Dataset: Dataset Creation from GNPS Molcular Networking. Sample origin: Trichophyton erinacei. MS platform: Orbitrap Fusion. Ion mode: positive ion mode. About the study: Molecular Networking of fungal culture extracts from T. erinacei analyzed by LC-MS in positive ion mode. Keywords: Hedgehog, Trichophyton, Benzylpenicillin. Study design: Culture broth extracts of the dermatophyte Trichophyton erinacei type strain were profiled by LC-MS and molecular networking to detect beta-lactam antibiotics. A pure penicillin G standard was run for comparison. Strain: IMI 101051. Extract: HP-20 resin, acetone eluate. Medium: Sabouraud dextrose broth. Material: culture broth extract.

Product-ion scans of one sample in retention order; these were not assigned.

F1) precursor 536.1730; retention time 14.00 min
```
520.157   27
519.166   100
518.135   33
490.205   6
473.167   6
447.143   10
418.186   9
417.147   70
389.078   5
371.231   29
291.991   5
235.099   16
```

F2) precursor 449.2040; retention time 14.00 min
```
431.235   19
403.225   19
337.127   4
336.122   21
319.112   13
318.145   100
290.122   6
280.138   13
279.194   94
171.059   20
```

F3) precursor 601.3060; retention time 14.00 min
```
584.321   5
583.328   19
574.362   32
573.331   100
556.239   6
489.207   4
488.181   17
431.219   6
```

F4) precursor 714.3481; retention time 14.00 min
```
697.127   34
696.267   93
695.277   29
687.371   32
686.357   100
679.262   6
678.358   10
677.401   9
670.436   11
669.345   4
668.570   4
657.447   5
625.067   4
602.287   9
601.300   45
600.463   8
584.206   5
567.262   4
560.348   4
544.235   15
527.246   4
516.141   4
498.135   4
471.324   5
443.184   5
437.087   10
436.267   29
432.490   5
431.141   19
318.112   5
```

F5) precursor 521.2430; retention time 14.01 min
```
504.203   24
503.209   42
502.177   12
494.260   27
493.251   100
492.211   8
477.101   5
476.157   12
475.152   9
452.171   5
448.193   9
447.214   11
423.174   5
422.200   21
420.179   5
419.192   12
409.219   4
408.227   15
407.257   4
380.145   4
379.171   11
355.170   4
349.112   5
348.092   6
325.193   8
320.096   5
268.064   5
226.108   4
197.221   4
169.078   4
```

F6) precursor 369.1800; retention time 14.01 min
```
351.038   4
341.227   8
340.147   10
297.216   21
272.114   16
270.988   6
270.091   7
255.012   5
254.135   34
198.146   6
197.170   75
185.029   4
170.117   8
169.067   100
```

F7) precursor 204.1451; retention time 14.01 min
```
187.124   34
186.085   92
177.046   41
176.077   58
163.065   12
162.082   24
161.075   25
160.086   100
159.001   23
158.103   55
148.100   14
145.055   9
144.086   4
143.104   8
134.166   10
132.091   9
```

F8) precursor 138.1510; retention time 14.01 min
```
120.004   16
110.083   22
96.053   13
95.011   8
94.104   100
92.102   24
```

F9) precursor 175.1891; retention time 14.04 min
```
147.160   40
134.117   4
133.155   100
119.075   90
107.042   13
105.049   47
95.054   25
93.125   4
81.023   35
```

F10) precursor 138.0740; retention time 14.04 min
```
120.029   10
110.112   16
96.041   5
94.127   100
92.058   24
```

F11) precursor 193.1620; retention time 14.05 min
```
175.121   100
135.104   4
133.125   14
119.091   8
107.093   25
105.084   42
```

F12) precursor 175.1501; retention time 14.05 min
```
147.084   26
133.032   100
120.147   4
119.036   89
107.069   6
105.134   62
95.070   17
93.085   5
81.041   23
```

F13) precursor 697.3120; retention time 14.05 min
```
683.179   20
681.046   11
680.212   92
679.218   100
678.295   29
670.305   43
669.211   17
668.217   15
661.220   15
660.232   12
654.100   19
651.178   14
649.346   14
627.036   15
626.259   10
606.551   9
603.687   11
597.350   13
585.464   9
584.281   24
583.296   13
582.554   28
571.235   13
568.092   10
566.120   19
565.342   9
550.171   10
533.404   10
528.302   12
526.470   14
471.380   13
407.474   9
406.068   14
323.996   11
281.012   10
280.176   9
```

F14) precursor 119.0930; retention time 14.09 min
```
91.106   100
```

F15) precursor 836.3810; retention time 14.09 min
```
818.237   4
800.369   4
739.290   11
723.316   8
722.296   9
721.336   29
704.391   4
703.286   8
667.280   19
666.332   58
579.331   7
552.275   4
551.201   15
523.259   4
457.189   13
456.143   48
438.179   8
400.201   16
399.201   100
381.212   5
353.209   5
341.096   8
286.142   15
```

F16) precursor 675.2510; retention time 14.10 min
```
665.968   10
663.948   11
658.198   32
657.388   100
656.184   75
653.656   15
650.810   11
648.414   14
647.172   59
638.131   9
632.281   14
631.047   40
629.193   44
628.115   9
615.119   10
613.129   9
608.261   13
606.314   12
591.430   9
586.593   10
578.319   18
576.356   16
562.115   23
521.807   10
494.187   16
486.298   10
480.327   9
465.306   11
459.221   15
447.023   19
400.118   9
396.330   13
388.257   15
345.097   11
338.198   10
333.090   9
```

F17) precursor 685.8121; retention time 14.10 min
```
677.428   100
676.142   11
668.624   13
667.625   23
656.177   11
655.448   27
652.830   11
641.789   9
633.416   7
631.126   7
628.598   37
616.433   6
608.165   5
589.226   12
580.379   15
566.709   13
564.537   6
547.073   8
536.730   11
514.434   4
509.204   4
507.239   4
492.223   11
489.347   5
469.037   8
463.036   5
454.292   6
441.206   4
425.810   9
415.308   4
377.807   5
347.202   9
327.211   16
309.135   4
294.176   17
232.262   9
```

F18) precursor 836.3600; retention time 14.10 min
```
818.393   5
739.273   7
723.346   8
722.299   9
721.293   31
703.290   8
667.287   16
666.284   60
551.269   12
457.210   12
456.208   54
438.224   10
400.198   18
399.154   100
381.200   5
353.188   6
341.192   7
286.140   13
```

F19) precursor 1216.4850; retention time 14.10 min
```
837.360   17
836.358   100
666.302   5
456.210   10
399.204   6
```

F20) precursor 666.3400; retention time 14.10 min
```
649.262   12
648.266   51
579.274   45
569.320   9
551.208   25
457.216   21
456.176   100
438.030   4
400.205   16
399.199   94
341.078   10
287.109   4
286.106   22
```

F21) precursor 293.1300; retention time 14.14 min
```
276.111   6
275.094   22
266.017   5
265.082   35
251.054   5
250.058   17
249.092   82
248.061   22
247.093   100
232.121   5
231.139   8
222.088   6
221.109   35
220.140   9
219.102   9
204.169   10
```

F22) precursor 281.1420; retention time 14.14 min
```
253.107   11
251.090   8
237.113   16
236.112   6
235.045   20
210.185   5
209.115   35
131.045   12
130.036   100
```

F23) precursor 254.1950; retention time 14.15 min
```
237.221   6
226.208   9
210.140   12
209.174   100
186.160   7
185.176   51
183.042   17
155.932   10
155.132   52
141.118   14
114.072   4
86.123   18
```

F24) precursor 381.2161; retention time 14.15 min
```
363.092   19
361.983   14
353.354   15
352.218   10
336.082   9
335.141   6
334.190   8
323.141   100
283.148   13
279.164   8
270.312   4
265.190   26
249.243   5
237.172   4
221.146   9
219.112   5
187.037   5
177.781   5
177.095   32
175.098   5
133.046   19
129.027   4
```

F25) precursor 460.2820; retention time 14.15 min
```
444.225   23
443.265   100
442.249   16
416.252   6
415.308   18
387.201   16
386.258   72
376.150   6
375.231   33
347.199   9
296.164   5
274.106   5
273.184   24
245.111   6
188.156   5
```

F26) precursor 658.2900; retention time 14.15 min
```
648.188   10
642.095   24
641.209   33
640.270   100
639.204   48
631.209   25
630.309   51
629.464   38
626.132   21
622.329   28
621.275   7
613.379   15
612.061   12
611.244   17
605.173   12
597.144   10
592.210   27
588.137   11
578.082   12
568.472   10
527.068   10
525.997   20
510.143   11
493.211   18
490.129   8
488.090   9
469.071   10
456.977   11
454.076   11
453.202   17
429.090   11
399.171   13
375.151   11
346.183   12
283.181   9
204.242   9
```

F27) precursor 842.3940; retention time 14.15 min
```
825.390   48
824.392   100
815.380   15
814.364   43
797.462   7
771.358   7
730.281   8
729.311   20
714.393   14
711.318   8
672.346   7
627.296   8
601.332   6
559.222   6
```

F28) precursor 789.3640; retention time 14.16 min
```
602.265   26
601.260   100
583.298   7
574.278   10
573.298   36
488.270   11
431.142   6
```

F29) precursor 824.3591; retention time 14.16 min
```
807.298   34
806.334   69
797.342   69
796.430   95
795.325   26
789.328   17
788.320   16
781.302   38
779.423   17
754.355   27
753.469   34
739.347   29
711.283   61
697.484   17
696.356   32
694.276   19
682.280   14
677.260   26
666.278   17
655.323   15
654.360   26
637.247   47
619.324   30
610.234   32
609.302   78
567.250   27
566.306   35
509.171   18
507.166   26
506.254   100
505.578   18
491.258   19
490.201   24
464.381   15
449.174   36
318.157   20
```

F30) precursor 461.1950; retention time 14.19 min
```
444.145   9
443.180   41
434.210   6
433.248   46
415.237   5
375.109   17
374.125   100
346.066   7
298.148   8
261.067   4
201.109   28
```

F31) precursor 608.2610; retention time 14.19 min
```
591.132   29
590.187   73
589.101   15
580.232   5
579.143   4
563.252   54
562.240   100
541.158   5
495.117   8
494.287   6
462.062   7
461.163   21
443.152   22
381.085   7
374.214   4
349.233   6
348.134   61
302.209   5
263.158   9
```

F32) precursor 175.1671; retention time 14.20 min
```
148.101   5
147.116   29
134.036   6
133.167   100
120.039   5
119.118   80
107.125   10
105.087   32
95.063   19
93.081   5
81.047   31
```

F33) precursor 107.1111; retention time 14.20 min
```
91.097   21
79.052   100
```

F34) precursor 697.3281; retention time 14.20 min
```
680.251   66
679.306   100
678.210   22
674.592   11
671.313   11
669.344   23
668.020   34
662.136   35
661.080   44
652.123   22
650.223   12
649.366   10
643.142   10
640.276   12
636.402   12
600.263   16
592.517   12
584.228   28
583.255   17
581.221   13
555.207   19
551.129   11
538.138   20
533.189   12
512.207   18
491.276   21
457.114   11
454.119   14
418.088   13
371.063   19
362.245   16
355.057   16
327.005   12
325.267   21
301.884   12
286.165   19
```

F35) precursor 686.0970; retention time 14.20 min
```
678.390   30
677.525   100
676.686   22
669.416   7
658.645   19
655.634   16
646.336   14
641.278   6
640.198   6
634.291   11
633.306   11
612.300   15
604.311   4
601.260   6
588.390   7
586.132   10
580.574   13
567.270   16
556.234   5
551.481   6
542.115   9
536.180   19
527.240   12
514.573   18
476.142   12
471.336   6
470.341   17
385.151   5
372.409   5
371.057   14
327.179   9
265.212   15
241.062   7
232.109   8
```

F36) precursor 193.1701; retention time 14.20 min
```
175.188   100
135.130   6
133.101   16
119.096   8
107.072   26
105.086   38
```

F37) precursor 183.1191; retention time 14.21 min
```
155.200   97
139.022   5
138.148   100
127.090   12
69.935   6
```

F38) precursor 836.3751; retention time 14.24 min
```
739.343   8
723.274   9
722.275   10
721.274   35
703.245   7
693.293   5
667.344   17
666.333   58
579.222   5
552.231   4
551.246   14
457.244   9
456.196   54
438.179   11
400.118   18
399.211   100
381.249   4
353.222   5
341.175   6
286.186   19
```

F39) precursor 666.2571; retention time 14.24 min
```
648.402   13
580.253   9
579.232   27
551.261   28
495.128   5
457.125   10
456.195   100
438.181   5
399.188   65
341.098   7
286.092   16
```

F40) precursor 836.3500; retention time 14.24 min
```
818.350   8
739.339   9
723.367   5
722.323   9
721.268   32
703.308   8
667.321   20
666.236   52
551.273   16
457.231   8
456.181   45
438.203   10
400.130   23
399.177   100
381.253   4
341.104   7
286.077   15
```
